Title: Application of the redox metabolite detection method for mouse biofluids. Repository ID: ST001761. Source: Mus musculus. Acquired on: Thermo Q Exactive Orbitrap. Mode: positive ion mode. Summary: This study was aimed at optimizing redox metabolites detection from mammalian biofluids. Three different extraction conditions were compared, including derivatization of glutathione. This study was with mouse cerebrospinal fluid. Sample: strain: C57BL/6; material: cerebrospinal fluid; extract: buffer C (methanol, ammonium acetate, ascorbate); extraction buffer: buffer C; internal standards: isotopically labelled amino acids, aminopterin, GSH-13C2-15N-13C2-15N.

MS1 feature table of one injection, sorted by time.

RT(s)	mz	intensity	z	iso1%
944	318.900	1.2e4	-	-
946	98.984	3.1e4	-	-
946	199.133	1.6e4	-	-
946	180.087	1.6e4	-	-
946	129.127	1.6e4	-	-
946	137.060	1.6e4	-	-
946	196.126	1.2e4	-	-
947	139.087	1.6e4	-	-
947	218.936	1.6e4	-	-
947	99.055	1.5e4	-	-
947	833.239	1.3e4	-	-
947	179.091	1.3e4	-	-
949	165.087	5.7e4	-	-
949	217.107	2.6e4	-	-
949	121.040	2.4e4	-	-
949	250.051	1.9e4	-	-
949	340.881	1.7e4	-	-
949	335.944	1.6e4	-	-
949	374.856	1.6e4	-	-
949	155.990	1.5e4	-	-
949	390.877	1.5e4	-	-
950	234.134	1.9e4	-	-
950	278.902	1.6e4	-	-
950	422.337	1.3e4	-	-
952	412.849	1.6e4	-	-
952	157.028	1.5e4	-	-
953	154.123	1.8e4	-	-
953	302.868	1.7e4	-	-
953	143.154	1.5e4	-	-
953	293.174	1.5e4	-	-
953	172.141	1.4e4	-	-
953	175.131	1.2e4	-	-
955	145.122	1.6e4	-	-
955	100.039	1.3e4	-	-
956	191.159	1.3e4	-	-
956	545.460	1.3e4	-	-
958	125.038	3.2e4	-	-
958	214.032	2.9e4	-	-
958	124.076	2.0e4	-	-
958	166.086	1.7e4	-	-
